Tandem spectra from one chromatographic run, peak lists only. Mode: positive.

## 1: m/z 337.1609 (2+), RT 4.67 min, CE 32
ions = [(70.0653, 33), (72.0809, 52), (84.0445, 43), (84.0809, 16), (98.0967, 32), (99.0551, 15), (102.0550, 31), (112.0876, 21), (114.0556, 23), (129.1027, 25), (130.0497, 20), (148.0601, 16), (152.0702, 23), (195.1119, 23), (206.1027, 58), (213.1237, 100), (226.1178, 43), (276.1428, 21), (319.1398, 28), (415.1924, 15), (433.2042, 80), (434.2106, 13)]

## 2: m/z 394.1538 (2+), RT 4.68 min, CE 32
ions = [(56.0498, 5), (74.0601, 38), (87.0560, 17), (88.0392, 17), (102.0552, 22), (110.0715, 45), (120.0658, 89), (130.0654, 100), (131.0692, 6), (159.0920, 24), (170.0587, 6), (235.0822, 8), (253.0932, 26), (282.5945, 7), (320.6277, 10), (333.0825, 7), (349.1242, 8), (350.1123, 6), (368.1205, 8), (385.6432, 6), (482.1625, 26), (640.2450, 7)]

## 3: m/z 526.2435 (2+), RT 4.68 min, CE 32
ions = [(84.0444, 51), (84.0808, 20), (101.0708, 14), (102.0549, 24), (118.0863, 18), (129.1021, 37), (181.0607, 15), (210.1138, 30), (227.0653, 17), (233.1131, 25), (255.1347, 13), (284.0884, 19), (337.1504, 34), (355.1607, 100), (366.1679, 12), (383.1554, 27), (505.2510, 24), (517.2370, 37), (517.7384, 17), (526.2498, 15), (616.2795, 17), (633.3080, 35)]

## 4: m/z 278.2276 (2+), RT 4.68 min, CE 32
ions = [(60.0808, 6), (81.0699, 22), (84.0806, 8), (85.0285, 51), (86.0320, 20), (87.0328, 19), (99.0806, 20), (112.1120, 54), (115.0746, 6), (129.1169, 6), (129.1386, 100), (130.1428, 7), (145.0494, 6), (147.0529, 9), (173.1320, 13), (191.1421, 8), (201.1267, 9), (203.2227, 78), (204.2263, 9), (205.9869, 6), (219.1416, 60), (269.2203, 11)]

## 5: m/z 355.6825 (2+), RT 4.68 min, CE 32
ions = [(55.0545, 5), (72.0808, 100), (84.0445, 20), (84.0807, 6), (86.0965, 12), (99.0551, 4), (110.0714, 9), (129.1022, 26), (139.0859, 4), (181.0614, 9), (210.0883, 4), (222.1232, 7), (226.1188, 8), (227.0668, 6), (240.1343, 4), (256.0921, 5), (272.1254, 5), (284.0861, 11), (318.6825, 15), (333.6869, 15), (334.1878, 5), (337.1552, 12)]

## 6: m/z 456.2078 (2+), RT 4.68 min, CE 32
ions = [(72.0808, 42), (84.0444, 28), (84.0807, 7), (101.0710, 7), (102.0551, 24), (118.0863, 6), (129.1022, 18), (239.1494, 6), (240.1341, 7), (267.0579, 8), (324.1628, 6), (355.1609, 14), (391.6855, 10), (397.6684, 20), (398.1685, 5), (406.6731, 13), (435.2339, 8), (447.2018, 83), (447.7023, 32), (456.2073, 100), (568.2664, 6), (667.3367, 7)]

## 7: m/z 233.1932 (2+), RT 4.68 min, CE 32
ions = [(58.0653, 23), (72.0810, 9), (84.0806, 27), (85.0284, 11), (86.0322, 6), (110.0963, 9), (112.1123, 34), (118.0865, 11), (124.0944, 6), (130.0942, 11), (152.0706, 6), (187.1088, 15), (187.1474, 8), (196.1512, 9), (215.6769, 8), (219.0278, 8), (224.6803, 100), (225.1822, 21), (233.1944, 14), (247.1686, 6), (263.1637, 7), (337.2472, 22)]

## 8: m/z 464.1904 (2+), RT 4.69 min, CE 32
ions = [(72.0809, 59), (84.0444, 12), (102.0550, 9), (226.1026, 17), (283.6153, 15), (284.1102, 9), (292.6212, 9), (339.1331, 16), (342.1559, 24), (348.1382, 15), (350.1356, 17), (396.6458, 15), (397.1438, 9), (399.6685, 23), (405.6506, 39), (406.1498, 16), (414.6559, 34), (415.1571, 10), (446.1795, 10), (455.1848, 71), (455.6844, 28), (464.1906, 100)]

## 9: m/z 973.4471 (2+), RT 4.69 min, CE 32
ions = [(141.0658, 9), (185.0932, 4), (226.0811, 5), (243.1084, 5), (269.1226, 5), (370.2097, 6), (401.1759, 7), (548.3046, 6), (732.4056, 16), (773.3595, 9), (819.4074, 6), (868.8992, 5), (877.3968, 9), (920.9132, 5), (964.4445, 12), (964.9310, 11), (965.3560, 5), (973.4355, 100), (1118.5804, 5), (1233.5511, 7), (1545.6665, 12), (1546.6318, 6)]

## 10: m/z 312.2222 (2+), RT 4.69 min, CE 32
ions = [(58.0654, 13), (72.0808, 19), (84.0447, 19), (84.0806, 20), (98.0958, 4), (112.1125, 25), (129.1023, 10), (129.1373, 5), (240.1350, 6), (257.1703, 4), (281.0501, 6), (285.6975, 7), (294.7036, 18), (295.2066, 7), (299.0614, 27), (299.1303, 4), (303.1274, 5), (303.2184, 10), (303.7134, 22), (304.2118, 5), (312.2227, 100), (495.3047, 5)]

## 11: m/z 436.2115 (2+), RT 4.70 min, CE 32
ions = [(72.0809, 100), (84.0445, 20), (84.0808, 16), (101.0712, 9), (118.0864, 24), (129.1024, 60), (181.0613, 7), (222.1246, 7), (226.1183, 11), (233.1133, 9), (239.1510, 14), (240.1343, 19), (284.0878, 9), (337.1497, 25), (355.1615, 59), (361.2083, 18), (372.1892, 8), (383.1567, 11), (471.2547, 9), (472.2426, 13), (489.2685, 10), (754.3341, 11)]

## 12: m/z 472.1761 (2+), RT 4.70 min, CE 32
ions = [(70.0287, 18), (72.0809, 100), (84.0446, 29), (84.0809, 43), (102.0552, 19), (118.0848, 20), (129.1023, 53), (155.0805, 13), (240.1347, 22), (311.0743, 13), (337.1515, 13), (347.1264, 11), (355.1567, 23), (395.6260, 24), (404.6334, 22), (411.6573, 11), (413.6349, 22), (420.1707, 11), (454.1626, 52), (454.6623, 28), (463.1709, 73), (463.6718, 28)]

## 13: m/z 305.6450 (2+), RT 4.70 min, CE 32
ions = [(75.0555, 6), (84.0443, 9), (84.0809, 20), (91.0543, 14), (118.0652, 11), (119.0727, 8), (129.1023, 51), (134.0450, 7), (136.0758, 100), (137.0791, 6), (148.0758, 20), (193.0974, 6), (207.0870, 19), (215.6005, 27), (221.0918, 12), (224.1133, 19), (239.1511, 7), (240.1342, 18), (262.1399, 16), (372.1887, 7), (373.1725, 18), (447.2187, 10)]

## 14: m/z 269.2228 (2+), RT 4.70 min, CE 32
ions = [(58.0654, 18), (81.0699, 18), (84.0808, 22), (98.0963, 6), (99.0805, 12), (112.1122, 31), (129.1386, 6), (165.1332, 5), (202.6653, 7), (211.1806, 4), (214.1699, 7), (223.1754, 5), (242.6987, 5), (251.7039, 18), (252.2046, 7), (260.2171, 10), (260.7094, 63), (261.2107, 20), (269.2221, 100), (391.2957, 5), (409.3063, 15), (480.3797, 7)]

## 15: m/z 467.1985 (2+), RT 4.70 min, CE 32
ions = [(72.0809, 15), (84.0449, 7), (84.0811, 5), (110.0718, 5), (129.1027, 5), (267.0591, 6), (337.1501, 4), (402.6787, 4), (408.6573, 5), (417.1578, 5), (417.6645, 11), (426.1649, 6), (435.1665, 5), (440.1633, 4), (449.1650, 4), (458.1839, 12), (458.6888, 5), (467.1993, 100), (568.2678, 7), (667.3397, 10), (911.4049, 12), (912.4039, 4)]

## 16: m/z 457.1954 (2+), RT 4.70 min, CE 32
ions = [(70.0292, 8), (72.0808, 55), (84.0445, 38), (84.0808, 12), (86.0961, 19), (101.0712, 9), (102.0553, 29), (116.0708, 37), (118.0866, 9), (129.1019, 22), (229.1546, 65), (240.1402, 8), (355.1627, 15), (356.1655, 11), (392.1862, 9), (398.1693, 27), (398.6682, 10), (407.1716, 16), (439.1865, 10), (447.7029, 100), (448.2014, 43), (448.6964, 13)]

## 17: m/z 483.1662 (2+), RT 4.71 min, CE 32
ions = [(70.0654, 20), (72.0808, 55), (84.0442, 16), (84.0810, 24), (86.0964, 18), (101.0711, 13), (110.0716, 20), (129.1029, 24), (187.1439, 16), (355.1576, 14), (418.6431, 27), (424.6263, 13), (425.1233, 11), (433.6284, 13), (435.1704, 24), (435.6684, 17), (458.1734, 13), (465.1533, 24), (465.6490, 15), (474.1605, 60), (474.6561, 31), (483.1628, 100)]

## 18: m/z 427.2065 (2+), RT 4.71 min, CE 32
ions = [(70.0651, 26), (72.0808, 100), (84.0445, 39), (84.0810, 33), (86.0969, 16), (102.0557, 11), (118.0855, 8), (129.1024, 86), (130.0506, 12), (148.0616, 17), (166.0983, 11), (222.1240, 10), (226.1196, 10), (240.1364, 30), (337.1492, 30), (355.1628, 46), (369.2084, 9), (418.7198, 8), (421.5552, 10), (461.2664, 10), (472.2462, 18), (475.2648, 9)]

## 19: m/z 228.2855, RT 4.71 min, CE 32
ions = [(69.0700, 3), (70.0652, 9), (86.0964, 63), (116.0706, 100)]

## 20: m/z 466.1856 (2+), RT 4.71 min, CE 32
ions = [(72.0809, 76), (84.0444, 48), (84.0810, 45), (86.0964, 100), (102.0553, 31), (110.0964, 19), (112.1124, 47), (129.1024, 78), (129.1366, 25), (185.1644, 22), (195.0759, 20), (226.1181, 40), (231.0981, 41), (241.0838, 25), (259.0927, 44), (275.1709, 25), (337.2514, 25), (354.1683, 33), (443.2262, 19), (457.1812, 19), (460.2533, 63), (559.3156, 36)]

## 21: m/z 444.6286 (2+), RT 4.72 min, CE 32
ions = [(72.0809, 100), (84.0443, 36), (84.0809, 17), (102.0549, 20), (118.0863, 26), (129.1024, 63), (226.1202, 11), (227.0679, 12), (233.1150, 12), (239.1512, 20), (240.1345, 30), (284.0887, 13), (337.1489, 24), (355.1625, 66), (361.2043, 28), (372.1877, 11), (377.6716, 10), (383.1560, 14), (471.2584, 16), (472.2398, 15), (489.2676, 21), (754.3323, 17)]

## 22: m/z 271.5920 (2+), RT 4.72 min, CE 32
ions = [(84.0444, 25), (86.0964, 100), (102.0548, 15), (132.1019, 7), (161.5386, 7), (207.0699, 11), (251.0350, 6), (254.0729, 8), (254.5663, 24), (256.0591, 9), (256.9044, 6), (262.5879, 6), (263.0793, 56), (263.5781, 12), (271.5921, 45), (279.0270, 10), (296.0559, 11), (297.0405, 7), (313.0837, 10), (322.0699, 8), (412.0654, 7), (429.0927, 28)]

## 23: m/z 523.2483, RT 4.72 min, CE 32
ions = [(216.0465, 4), (273.1185, 100), (523.2484, 45)]

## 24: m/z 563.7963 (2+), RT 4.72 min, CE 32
ions = [(84.0445, 89), (84.0808, 84), (86.0966, 22), (87.0554, 17), (101.0711, 20), (106.0499, 83), (110.0714, 60), (129.1022, 83), (141.1021, 26), (185.0909, 17), (199.0722, 17), (212.1021, 22), (217.0817, 29), (260.1239, 91), (554.2604, 21), (558.5135, 15), (563.7973, 100), (678.3324, 36), (678.6481, 22), (779.3704, 16), (787.8825, 16), (867.4657, 43)]

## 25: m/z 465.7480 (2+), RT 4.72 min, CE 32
ions = [(72.0811, 78), (84.0446, 41), (84.0814, 55), (86.0963, 100), (98.0962, 25), (102.0554, 30), (110.0709, 22), (110.0964, 29), (112.1119, 78), (129.1028, 81), (129.1380, 55), (226.1169, 22), (231.0973, 35), (241.0826, 31), (247.1688, 29), (259.0939, 28), (337.2483, 31), (354.1673, 31), (447.3691, 23), (456.1843, 44), (460.2534, 59), (559.3245, 30)]

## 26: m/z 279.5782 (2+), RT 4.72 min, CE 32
ions = [(69.0700, 9), (81.0695, 9), (84.0445, 58), (84.0807, 10), (86.0964, 100), (102.0549, 21), (112.1112, 21), (116.0703, 12), (129.1379, 22), (132.1017, 22), (136.0755, 13), (149.0226, 52), (191.0260, 11), (200.0358, 9), (203.2230, 12), (262.0628, 12), (266.0201, 11), (270.5707, 9), (284.0320, 29), (312.0272, 36), (337.0562, 20), (427.0550, 19)]

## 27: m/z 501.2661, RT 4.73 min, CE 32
ions = [(216.0493, 3), (273.1185, 100)]

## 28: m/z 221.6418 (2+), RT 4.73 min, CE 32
ions = [(70.0652, 64), (72.9370, 13), (84.0804, 27), (84.9597, 27), (85.0755, 18), (86.0962, 20), (90.9767, 20), (104.1074, 19), (112.1124, 63), (116.0706, 100), (129.1389, 35), (135.9435, 11), (136.0755, 24), (161.0127, 23), (161.9608, 26), (197.1049, 85), (203.9729, 12), (207.9632, 16), (214.1295, 62), (299.2162, 15), (313.3080, 14), (327.2139, 14)]

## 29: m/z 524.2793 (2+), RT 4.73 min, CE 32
ions = [(84.0446, 7), (84.0807, 5), (86.0964, 8), (101.0710, 4), (102.0551, 3), (110.0716, 9), (129.1024, 6), (141.0656, 3), (159.0765, 3), (273.1182, 100), (273.1873, 4), (274.1218, 89), (520.0209, 2), (721.6921, 4)]

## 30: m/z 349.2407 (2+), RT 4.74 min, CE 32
ions = [(84.0805, 82), (85.0276, 56), (98.0965, 44), (99.0804, 39), (103.0385, 100), (110.0722, 44), (112.1109, 49), (176.0919, 54), (280.2141, 70), (295.7281, 37), (331.2259, 49), (340.2351, 81), (504.3773, 42), (573.2845, 37)]

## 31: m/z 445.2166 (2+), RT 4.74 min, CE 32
ions = [(72.0811, 100), (84.0448, 38), (84.0809, 19), (102.0553, 15), (118.0859, 26), (126.2609, 10), (129.1017, 63), (187.1120, 9), (233.1129, 12), (239.1502, 20), (240.1364, 29), (252.8465, 9), (318.0987, 9), (337.1521, 20), (355.1608, 63), (361.2106, 30), (377.6739, 11), (472.2434, 15), (489.2685, 18), (689.7333, 10), (754.3538, 20), (890.1029, 11)]

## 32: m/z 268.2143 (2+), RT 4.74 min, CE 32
ions = [(58.0654, 25), (81.0700, 100), (84.0809, 36), (98.0965, 21), (99.0804, 75), (112.1122, 76), (129.1385, 24), (201.6595, 43), (202.1600, 8), (210.1722, 35), (210.6741, 8), (219.1376, 22), (250.6972, 17), (251.1979, 7), (259.2086, 16), (259.7014, 37), (260.2035, 7), (260.7078, 9), (268.2143, 94), (291.2045, 21), (345.2541, 10), (419.3401, 29)]

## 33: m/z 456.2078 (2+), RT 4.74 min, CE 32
ions = [(70.0651, 34), (72.0806, 55), (75.2654, 17), (84.0445, 43), (84.0808, 48), (86.0962, 25), (110.0710, 58), (129.1026, 51), (173.1300, 19), (186.0881, 24), (186.1231, 19), (236.4489, 18), (302.8300, 17), (397.6565, 21), (447.2094, 78), (447.7004, 37), (456.2061, 100), (614.3432, 23)]

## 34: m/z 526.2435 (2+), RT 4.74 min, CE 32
ions = [(84.0444, 100), (84.0812, 26), (86.0964, 42), (101.0712, 37), (102.0547, 32), (110.0716, 84), (129.1028, 35), (141.0659, 31), (159.0772, 35), (187.0699, 22), (273.1211, 34), (280.0903, 26), (284.0863, 33), (355.1636, 71), (383.1608, 19), (395.1137, 21), (397.1707, 26), (413.1289, 82), (508.2203, 28), (722.0404, 17), (722.3495, 30), (722.6590, 18)]

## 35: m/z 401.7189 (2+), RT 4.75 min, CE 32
ions = [(72.0808, 51), (84.0444, 45), (84.0809, 20), (86.0965, 100), (102.0552, 23), (129.1022, 60), (130.0862, 14), (147.1128, 33), (167.0804, 14), (185.1653, 24), (195.0761, 18), (213.0873, 16), (226.1189, 22), (231.0973, 20), (241.0817, 18), (244.1288, 12), (259.0942, 11), (261.1559, 33), (332.1927, 92), (354.1670, 24), (431.2599, 42), (544.3400, 21)]

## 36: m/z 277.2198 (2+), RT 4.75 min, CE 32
ions = [(58.0655, 6), (83.0856, 8), (84.0444, 25), (84.0808, 7), (98.0965, 6), (103.1228, 7), (112.1121, 18), (120.0810, 61), (124.9918, 5), (129.1389, 24), (142.1228, 23), (143.0020, 5), (148.6383, 22), (157.1518, 100), (157.6535, 14), (166.0866, 52), (172.1816, 7), (203.2231, 19), (205.1216, 16), (218.8688, 5), (231.1124, 40), (235.1683, 5)]

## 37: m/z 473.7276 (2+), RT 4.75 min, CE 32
ions = [(72.0809, 66), (84.0445, 31), (84.0811, 21), (101.0713, 16), (102.0551, 32), (118.0861, 18), (124.0392, 18), (129.1022, 58), (141.0658, 64), (159.0765, 100), (187.0715, 67), (226.1215, 13), (239.1498, 19), (240.1352, 22), (244.1305, 10), (355.1602, 20), (361.2082, 25), (380.6965, 17), (473.7299, 11), (489.2636, 14), (643.2977, 11), (760.3823, 33)]

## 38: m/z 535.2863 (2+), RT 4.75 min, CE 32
ions = [(84.0809, 40), (86.0967, 9), (98.0964, 15), (99.0804, 9), (112.1122, 46), (127.1232, 9), (129.1030, 31), (129.1384, 35), (159.0919, 11), (172.1803, 8), (203.1028, 100), (219.1374, 9), (240.1340, 9), (244.0924, 14), (292.1292, 9), (333.2054, 15), (407.2901, 30), (419.3369, 13), (461.3372, 15), (517.4100, 20), (867.4684, 29), (868.4733, 11)]

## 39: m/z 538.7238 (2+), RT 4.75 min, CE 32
ions = [(84.0443, 29), (84.0809, 39), (87.0553, 27), (98.0965, 25), (101.0712, 19), (112.1122, 79), (113.1157, 24), (129.1389, 58), (130.0657, 40), (130.1423, 17), (132.0768, 21), (133.0610, 100), (186.0884, 23), (226.0813, 22), (227.0659, 20), (243.1098, 32), (244.0933, 36), (301.1168, 21), (320.2267, 18), (409.3117, 17), (410.3079, 55), (464.3602, 33)]

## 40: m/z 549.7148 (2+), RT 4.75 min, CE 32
ions = [(84.0444, 27), (84.0811, 30), (86.0965, 63), (87.0557, 25), (88.0397, 19), (110.0715, 100), (116.0709, 19), (129.1029, 25), (130.0868, 16), (132.0775, 24), (133.0617, 20), (161.0926, 36), (173.1286, 14), (189.0883, 22), (225.0992, 15), (226.0799, 14), (243.1097, 15), (266.1266, 13), (348.1764, 13), (527.2597, 13), (695.3510, 52), (856.3149, 20)]

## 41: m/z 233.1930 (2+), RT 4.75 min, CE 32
ions = [(58.0655, 23), (84.0809, 29), (84.9596, 11), (85.0284, 19), (86.0318, 9), (86.0956, 10), (112.1119, 35), (130.0928, 15), (144.9595, 11), (162.9693, 10), (173.0500, 17), (174.0820, 8), (174.9686, 16), (201.0439, 26), (205.0147, 19), (215.6756, 11), (218.9490, 10), (219.0282, 25), (220.9966, 16), (224.6800, 100), (225.1830, 26), (337.2475, 15)]

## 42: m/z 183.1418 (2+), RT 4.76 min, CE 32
ions = [(58.0655, 16), (69.0333, 31), (70.0651, 32), (72.0808, 14), (72.9372, 28), (88.9680, 15), (89.9398, 21), (90.9477, 19), (104.9635, 70), (105.0333, 29), (105.9345, 34), (106.9353, 16), (111.0435, 13), (112.1114, 37), (122.9740, 14), (129.1385, 15), (132.9018, 16), (132.9590, 97), (150.9668, 100), (166.0523, 37), (168.9290, 16), (168.9738, 22)]

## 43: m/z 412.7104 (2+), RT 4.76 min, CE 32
ions = [(64.2032, 25), (72.0807, 26), (84.0445, 37), (84.0806, 43), (86.0962, 46), (100.0759, 38), (102.0543, 32), (110.0711, 36), (112.1134, 22), (129.1021, 46), (129.9601, 26), (171.1502, 55), (242.1880, 39), (248.9466, 22), (255.2194, 28), (301.1405, 81), (403.7003, 42), (412.7133, 100)]

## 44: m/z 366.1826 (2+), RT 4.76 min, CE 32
ions = [(63.8494, 19), (84.0807, 25), (86.0965, 44), (110.0720, 37), (112.1124, 22), (117.5392, 15), (124.2840, 15), (129.1014, 21), (138.0547, 100), (151.5358, 21), (168.0661, 41), (223.1555, 44), (251.1503, 64), (455.2972, 15)]

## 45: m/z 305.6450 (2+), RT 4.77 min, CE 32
ions = [(84.0808, 20), (91.0543, 15), (118.0650, 10), (119.0731, 8), (129.1026, 49), (130.0654, 7), (134.0443, 8), (136.0758, 100), (148.0758, 15), (193.0968, 8), (207.0873, 23), (215.6004, 28), (218.8685, 16), (220.8831, 8), (221.0933, 13), (224.1136, 21), (240.1337, 17), (262.1393, 16), (372.1863, 8), (373.1703, 18), (390.1998, 7), (447.2190, 10)]

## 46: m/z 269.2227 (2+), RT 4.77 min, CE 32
ions = [(58.0654, 6), (81.0700, 8), (84.0808, 8), (99.0807, 7), (112.1122, 13), (129.1385, 3), (182.0577, 52), (183.0611, 7), (202.6672, 3), (210.0526, 100), (211.0564, 13), (211.1793, 2), (221.1534, 2), (242.6991, 2), (251.7033, 7), (252.2059, 3), (260.2168, 4), (260.7093, 24), (261.2124, 6), (269.2224, 39), (409.3057, 4), (421.3511, 2)]

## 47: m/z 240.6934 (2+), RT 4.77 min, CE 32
ions = [(72.0810, 100), (84.0811, 20), (112.1130, 18), (165.1332, 64), (167.1318, 28), (174.1396, 32), (179.1297, 15), (181.9179, 18), (205.1660, 21), (211.0290, 15), (214.1700, 81), (214.6717, 31), (222.6806, 38), (223.1742, 92), (223.6776, 27), (226.0476, 24), (226.9225, 15), (227.0211, 61), (229.0008, 63), (243.0218, 20), (391.2958, 33), (409.3043, 71)]

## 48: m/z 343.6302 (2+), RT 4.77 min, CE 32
ions = [(70.0287, 19), (70.0651, 18), (84.0810, 42), (87.0553, 28), (110.0716, 100), (130.0655, 76), (132.0802, 17), (159.0919, 41), (170.0604, 18), (190.0610, 17), (207.1253, 17), (236.0653, 25), (253.0929, 25), (276.1666, 22), (281.4807, 20), (295.6747, 26), (305.5985, 37), (314.1483, 19), (322.4916, 33), (328.4940, 50), (328.8297, 29), (404.2600, 17)]

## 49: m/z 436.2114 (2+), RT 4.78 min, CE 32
ions = [(70.0652, 30), (72.0808, 51), (84.0447, 20), (84.0806, 24), (86.0963, 13), (101.0715, 10), (110.0719, 13), (118.0865, 23), (129.1025, 55), (129.1371, 9), (226.1186, 21), (233.1143, 11), (239.1517, 17), (240.1347, 15), (337.1525, 100), (355.1606, 33), (361.2051, 16), (471.2615, 10), (472.2420, 11), (489.2733, 12), (736.2998, 10), (758.3977, 9)]

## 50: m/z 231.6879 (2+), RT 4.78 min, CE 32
ions = [(69.0699, 4), (70.0655, 9), (70.0732, 2), (71.0684, 3), (72.0807, 4), (85.0285, 16), (86.0965, 78), (87.1002, 39), (88.1041, 12), (116.0707, 74), (117.0742, 70), (118.0754, 100), (119.0778, 4), (143.0703, 2), (165.1334, 2), (173.0805, 5), (183.9122, 8), (199.9424, 2), (214.1699, 5), (217.9531, 3), (223.1736, 5), (391.2931, 5)]

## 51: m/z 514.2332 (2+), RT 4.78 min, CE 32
ions = [(72.9897, 8), (84.0446, 17), (84.0807, 21), (86.0966, 26), (110.0714, 81), (129.1027, 24), (156.0759, 8), (182.0585, 22), (207.1252, 25), (210.0538, 50), (236.0677, 16), (253.0941, 9), (269.1256, 97), (302.7529, 9), (421.7198, 17), (422.2184, 9), (462.2400, 8), (483.2334, 14), (492.2409, 100), (492.7380, 46), (594.2752, 9), (705.3779, 10)]

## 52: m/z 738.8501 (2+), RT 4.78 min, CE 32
ions = [(102.0551, 7), (129.1023, 11), (130.0506, 4), (226.1205, 3), (240.1383, 4), (241.0815, 7), (259.0950, 4), (355.1611, 6), (477.2406, 6), (552.2955, 9), (576.3114, 9), (609.8116, 11), (665.3112, 5), (674.3271, 23), (674.8295, 10), (691.3464, 10), (729.8473, 20), (730.3370, 12), (738.8559, 100), (819.4210, 7), (947.4999, 5), (1218.6016, 3)]

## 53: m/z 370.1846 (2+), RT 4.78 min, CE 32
ions = [(84.0808, 50), (84.8729, 28), (86.0967, 100), (95.0857, 38), (112.1127, 35), (129.1017, 58), (129.1399, 34), (147.1169, 69), (161.1335, 46), (283.0106, 35), (298.9937, 37)]

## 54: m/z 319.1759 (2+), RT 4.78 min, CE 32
ions = [(59.1040, 33), (86.0972, 55), (112.1126, 38), (124.8118, 36), (132.8663, 34), (202.8722, 55), (218.8674, 60), (220.8865, 44), (302.7816, 53), (304.9708, 100)]

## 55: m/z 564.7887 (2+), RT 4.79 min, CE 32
ions = [(84.0449, 52), (84.0807, 42), (86.0965, 73), (110.0716, 100), (123.1995, 16), (129.1023, 52), (130.0498, 28), (147.0774, 23), (158.4514, 16), (167.6150, 16), (186.0847, 18), (273.1204, 14), (514.6351, 19), (681.7419, 21)]

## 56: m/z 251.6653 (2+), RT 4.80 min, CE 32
ions = [(62.7804, 2), (84.0441, 5), (84.0808, 14), (86.0966, 36), (129.0660, 3), (129.1024, 5), (130.0867, 21), (138.0527, 100), (139.0560, 4), (147.1132, 24), (154.0839, 50), (155.0869, 3), (188.9686, 2), (197.1280, 12), (260.1984, 4)]

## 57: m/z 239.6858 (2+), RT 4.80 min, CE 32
ions = [(58.0655, 13), (84.0810, 8), (112.1123, 10), (129.1027, 5), (157.1179, 6), (166.1230, 11), (173.1309, 4), (187.1276, 4), (199.1455, 9), (213.1617, 52), (213.6633, 12), (221.6755, 4), (222.1672, 100), (222.6687, 25), (225.0479, 14), (227.0230, 4), (230.6803, 19), (231.1768, 13), (239.6848, 7), (350.2340, 5), (403.2958, 7), (421.3055, 8)]

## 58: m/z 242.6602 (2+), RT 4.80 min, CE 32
ions = [(70.0653, 24), (84.0806, 27), (86.0966, 34), (100.0218, 29), (104.1061, 9), (116.0701, 12), (130.0862, 20), (147.1131, 15), (156.0480, 80), (183.9123, 100), (184.9115, 12), (196.0590, 18), (196.9203, 13), (197.0729, 33), (201.9238, 32), (202.0540, 23), (203.9363, 9), (213.9204, 8), (214.9295, 8), (227.9380, 34), (229.0000, 18), (229.9155, 8)]

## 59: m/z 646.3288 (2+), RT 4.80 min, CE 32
ions = [(101.0708, 9), (110.0712, 17), (121.2817, 7), (128.8580, 7), (129.1025, 30), (130.0495, 47), (130.9924, 7), (143.1181, 11), (147.0766, 100), (218.1171, 15), (302.8196, 11), (362.1678, 18), (637.8417, 13)]

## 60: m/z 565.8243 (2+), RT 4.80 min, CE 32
ions = [(84.0809, 31), (86.0965, 29), (129.1024, 100), (130.0504, 7), (130.1059, 4), (147.0769, 11), (185.1644, 6), (186.1236, 17), (215.1397, 12), (234.1085, 10), (240.1350, 12), (243.1338, 9), (371.2313, 7), (419.2252, 10), (444.7610, 19), (445.2665, 7), (466.2999, 5), (484.3126, 10), (548.2685, 10), (565.8250, 90), (647.3350, 14), (760.4178, 10)]

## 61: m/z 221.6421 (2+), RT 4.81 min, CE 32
ions = [(70.0653, 52), (84.0810, 50), (84.9594, 19), (85.0766, 21), (86.0963, 23), (90.9765, 33), (104.1077, 21), (112.1124, 100), (116.0703, 61), (129.1394, 45), (138.0656, 13), (161.0136, 18), (161.9622, 30), (174.9957, 14), (175.1486, 13), (179.9704, 17), (197.1045, 57), (207.9642, 22), (213.1611, 69), (214.1302, 59), (279.3509, 12), (313.3075, 14)]

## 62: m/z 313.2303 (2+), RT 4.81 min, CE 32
ions = [(58.0655, 17), (84.0811, 18), (84.9599, 25), (91.0544, 14), (112.1122, 26), (130.0654, 22), (238.0128, 7), (253.0240, 10), (271.0341, 27), (281.0490, 13), (283.0289, 7), (286.7043, 7), (289.0440, 7), (295.7135, 21), (296.2104, 7), (299.0660, 70), (303.1217, 11), (304.2250, 15), (304.7170, 24), (305.2182, 9), (313.2293, 100), (317.0388, 8)]

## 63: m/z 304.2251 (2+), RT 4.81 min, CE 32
ions = [(55.8051, 6), (58.0656, 14), (84.0811, 21), (86.0962, 7), (98.0968, 14), (99.0498, 6), (112.1125, 49), (118.7653, 6), (129.1388, 21), (203.2223, 7), (218.8700, 18), (273.7158, 13), (282.2318, 11), (286.7073, 8), (295.2181, 15), (295.7149, 24), (304.2269, 100), (392.2823, 7)]

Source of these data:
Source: Homo sapiens
MS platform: Thermo Q Exactive HF-X Orbitrap
Preparation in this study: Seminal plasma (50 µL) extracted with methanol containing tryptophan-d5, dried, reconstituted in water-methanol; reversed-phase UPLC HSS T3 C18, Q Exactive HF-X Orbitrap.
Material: seminal plasma
Birth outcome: Not-live birth
Clinical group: low semen quality
This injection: seminal quality: LSQ
Title: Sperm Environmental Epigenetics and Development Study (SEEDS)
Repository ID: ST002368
